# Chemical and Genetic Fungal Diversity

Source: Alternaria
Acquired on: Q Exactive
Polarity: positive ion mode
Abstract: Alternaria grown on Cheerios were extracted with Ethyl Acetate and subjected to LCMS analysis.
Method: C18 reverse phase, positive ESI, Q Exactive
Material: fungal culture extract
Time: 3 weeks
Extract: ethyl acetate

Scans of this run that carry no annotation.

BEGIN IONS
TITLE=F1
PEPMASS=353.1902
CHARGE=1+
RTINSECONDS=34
85.028 5
121.028 2
139.073 100
151.073 89
152.077 2
153.088 4
163.073 3
171.099 21
183.099 42
195.099 3
228.979 3
289.138 4
END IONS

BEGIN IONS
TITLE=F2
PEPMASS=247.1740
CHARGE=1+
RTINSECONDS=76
67.054 56
69.070 45
81.070 52
95.049 61
95.086 46
97.028 57
121.101 44
145.033 62
154.038 45
165.089 77
166.093 100
179.070 47
196.102 72
226.068 63
END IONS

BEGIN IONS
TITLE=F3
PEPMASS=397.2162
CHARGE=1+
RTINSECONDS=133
121.028 37
139.073 37
141.088 19
151.073 100
153.088 73
165.088 95
171.098 8
181.083 31
183.099 76
195.099 81
198.112 11
215.125 7
227.125 20
333.164 32
END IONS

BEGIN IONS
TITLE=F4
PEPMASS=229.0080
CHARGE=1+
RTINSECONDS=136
56.965 3
62.982 3
67.054 3
81.070 3
86.096 3
103.015 19
104.992 100
109.101 4
121.028 11
147.005 53
148.009 2
179.070 3
229.008 43
END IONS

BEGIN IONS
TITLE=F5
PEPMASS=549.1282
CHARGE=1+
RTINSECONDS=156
56.965 2
183.033 3
201.043 5
209.012 11
227.023 100
228.026 5
245.033 35
250.038 6
379.070 48
380.073 5
END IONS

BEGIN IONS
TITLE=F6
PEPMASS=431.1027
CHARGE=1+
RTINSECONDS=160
183.033 2
197.081 5
201.043 5
209.048 4
235.027 8
253.038 100
254.042 7
271.049 70
272.053 5
276.054 8
294.064 2
431.102 29
END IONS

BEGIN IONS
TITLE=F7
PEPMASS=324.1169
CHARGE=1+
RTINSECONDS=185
97.028 4
121.028 4
139.039 4
151.039 11
163.075 4
165.054 6
179.070 6
191.070 100
192.074 20
203.070 4
209.081 25
210.084 5
287.091 5
305.101 6
END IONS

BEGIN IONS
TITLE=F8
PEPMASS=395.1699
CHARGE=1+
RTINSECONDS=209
81.070 100
97.028 90
99.080 89
139.075 24
189.091 42
203.070 38
233.114 48
245.117 60
263.128 80
281.138 26
341.138 27
359.148 48
377.158 98
395.164 75
END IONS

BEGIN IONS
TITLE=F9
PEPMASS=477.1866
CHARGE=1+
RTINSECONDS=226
120.081 41
123.080 25
154.086 24
240.123 25
256.133 23
274.144 24
284.112 36
316.154 100
399.155 28
413.170 66
417.166 47
435.176 58
459.176 90
477.183 51
END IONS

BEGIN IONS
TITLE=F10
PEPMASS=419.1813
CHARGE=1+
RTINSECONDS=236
81.070 18
119.086 100
120.080 28
124.039 17
141.066 22
274.142 22
310.116 20
316.154 52
341.149 19
355.165 35
359.160 20
377.170 32
401.170 53
402.153 27
END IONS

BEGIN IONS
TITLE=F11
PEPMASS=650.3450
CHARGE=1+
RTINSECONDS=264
231.065 1
326.138 10
344.148 4
367.162 1
439.222 2
447.228 2
464.253 4
475.223 1
476.249 1
492.246 3
536.276 12
537.278 2
564.268 3
650.344 100
END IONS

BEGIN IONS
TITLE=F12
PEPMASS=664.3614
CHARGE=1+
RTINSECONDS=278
231.065 2
298.144 1
340.154 11
358.165 6
381.179 1
394.199 1
453.237 2
461.242 2
478.270 4
506.262 3
550.291 13
551.291 2
578.285 4
664.360 100
END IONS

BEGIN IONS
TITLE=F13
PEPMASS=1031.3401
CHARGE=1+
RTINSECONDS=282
190.976 5
208.003 10
232.987 18
273.018 9
293.008 14
300.029 6
333.039 10
360.050 17
420.071 53
421.074 4
460.102 14
547.134 100
548.138 11
588.160 6
END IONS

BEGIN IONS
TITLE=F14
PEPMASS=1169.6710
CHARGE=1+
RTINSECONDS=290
309.109 13
337.104 12
365.204 13
422.193 5
474.293 16
501.235 100
502.238 14
519.246 8
529.230 16
577.356 5
593.321 12
615.306 10
615.386 7
1169.672 87
END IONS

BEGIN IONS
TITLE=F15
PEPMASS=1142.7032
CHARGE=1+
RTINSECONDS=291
365.204 7
474.293 10
492.304 3
560.341 3
577.356 10
588.336 100
589.339 17
END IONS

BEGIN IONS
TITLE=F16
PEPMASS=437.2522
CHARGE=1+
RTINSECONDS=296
81.070 53
95.086 51
107.086 52
121.101 42
133.101 53
149.096 58
159.117 84
177.127 75
297.185 47
315.195 60
371.221 83
389.232 65
401.228 93
419.240 100
END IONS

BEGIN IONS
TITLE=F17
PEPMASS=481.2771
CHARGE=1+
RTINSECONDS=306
70.065 1
194.118 4
319.224 2
361.235 1
379.245 10
380.248 2
419.276 25
420.280 4
437.287 1
441.260 2
453.307 2
463.266 2
464.272 1
481.277 100
END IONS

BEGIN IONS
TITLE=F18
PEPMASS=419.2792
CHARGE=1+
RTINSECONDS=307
81.070 77
93.070 69
95.086 81
107.086 60
109.101 49
119.085 42
121.101 67
123.080 44
133.101 45
159.117 39
365.247 44
383.258 94
401.269 100
419.284 94
END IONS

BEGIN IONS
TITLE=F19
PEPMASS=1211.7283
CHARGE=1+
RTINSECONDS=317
574.357 3
602.351 82
603.354 19
604.361 6
614.351 6
630.401 3
631.405 2
632.361 100
633.364 17
END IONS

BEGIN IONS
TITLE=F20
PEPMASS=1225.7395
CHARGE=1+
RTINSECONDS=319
574.357 3
602.351 100
603.354 16
628.366 2
646.377 23
647.380 4
END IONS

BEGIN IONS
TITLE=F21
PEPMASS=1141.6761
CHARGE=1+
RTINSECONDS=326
142.026 15
157.097 9
175.107 6
194.117 35
212.128 6
271.165 5
340.222 5
368.253 8
453.306 48
454.309 6
481.300 39
566.390 28
594.385 100
595.388 16
END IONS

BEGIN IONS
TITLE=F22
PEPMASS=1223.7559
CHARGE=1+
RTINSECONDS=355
360.225 2
588.373 2
616.366 100
617.369 15
630.381 67
631.385 10
END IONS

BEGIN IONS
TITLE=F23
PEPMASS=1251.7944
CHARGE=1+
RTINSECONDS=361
616.403 2
630.382 85
631.385 12
644.397 100
645.400 14
END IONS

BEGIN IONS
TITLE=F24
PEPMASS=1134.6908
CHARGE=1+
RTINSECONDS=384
95.085 2
155.010 5
216.063 2
282.279 8
313.273 100
314.277 8
393.240 6
436.281 19
454.292 27
455.295 2
END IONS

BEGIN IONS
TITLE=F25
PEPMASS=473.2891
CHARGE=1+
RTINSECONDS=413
69.070 36
81.070 17
83.085 20
93.070 18
95.085 22
107.085 22
119.085 19
123.117 18
147.117 36
161.132 18
236.149 21
251.091 100
455.277 21
473.286 65
END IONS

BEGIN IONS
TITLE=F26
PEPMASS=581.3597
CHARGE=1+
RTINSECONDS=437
170.153 3
184.169 3
194.117 2
213.067 2
267.131 1
301.119 10
343.129 14
344.133 1
451.296 6
452.302 1
479.290 1
507.287 1
563.346 2
581.359 100
END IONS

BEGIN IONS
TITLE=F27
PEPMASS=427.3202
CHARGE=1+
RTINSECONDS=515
57.070 20
69.070 100
81.070 31
83.085 33
95.085 31
97.065 20
107.085 24
109.101 25
135.117 19
213.127 23
349.252 67
367.263 74
409.311 26
427.318 58
END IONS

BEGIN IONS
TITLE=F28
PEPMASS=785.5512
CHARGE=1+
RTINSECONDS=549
60.081 3
86.096 11
125.000 5
184.073 100
185.077 12
186.078 5
367.263 6
385.273 15
386.277 2
END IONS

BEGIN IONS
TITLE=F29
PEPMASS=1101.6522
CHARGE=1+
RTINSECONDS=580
85.027 2
198.113 3
347.094 8
497.308 4
509.147 7
521.308 6
527.157 2
567.189 6
777.546 3
821.412 13
822.414 3
845.411 25
846.415 6
1101.653 100
END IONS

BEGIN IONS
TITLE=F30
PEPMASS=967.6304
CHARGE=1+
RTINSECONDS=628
81.071 2
85.030 2
91.041 2
95.087 2
97.030 3
339.289 2
347.094 5
365.105 2
405.136 7
523.324 11
685.375 37
686.377 7
805.578 4
967.625 100
END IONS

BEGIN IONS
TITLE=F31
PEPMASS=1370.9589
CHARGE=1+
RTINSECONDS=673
383.140 13
439.203 41
440.206 10
495.265 100
496.269 29
497.272 4
551.328 60
552.331 19
607.390 47
608.394 16
663.452 65
664.456 26
665.460 5
708.509 9
END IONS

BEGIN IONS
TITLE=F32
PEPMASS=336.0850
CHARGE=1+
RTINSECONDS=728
211.001 10
229.959 100
232.870 25
233.991 13
238.996 35
271.869 14
272.866 27
289.879 17
290.876 29
295.058 28
295.881 16
313.069 47
313.892 16
336.085 47
END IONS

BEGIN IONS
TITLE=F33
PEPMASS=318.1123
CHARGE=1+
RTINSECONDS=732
229.075 4
236.058 4
244.859 3
253.038 5
254.069 14
271.048 3
272.080 100
272.855 7
273.084 6
277.086 9
290.091 29
295.096 38
313.106 4
318.113 10
END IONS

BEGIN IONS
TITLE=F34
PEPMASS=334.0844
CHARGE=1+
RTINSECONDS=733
158.974 12
176.984 6
181.990 3
252.031 8
270.042 74
271.045 5
287.056 5
288.053 77
289.056 6
292.062 3
293.058 100
294.061 10
311.069 23
334.085 43
END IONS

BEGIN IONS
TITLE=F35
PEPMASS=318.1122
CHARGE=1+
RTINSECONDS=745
197.891 11
215.901 8
226.849 8
244.860 38
253.880 24
254.069 13
254.844 38
272.080 100
272.855 82
276.897 21
277.859 10
290.091 26
295.096 22
295.867 17
END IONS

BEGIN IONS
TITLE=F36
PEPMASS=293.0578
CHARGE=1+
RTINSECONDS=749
158.974 3
197.060 3
201.091 7
211.076 3
213.091 6
229.086 23
231.101 4
239.070 7
257.081 100
258.084 8
270.042 9
275.091 33
288.053 11
293.059 6
END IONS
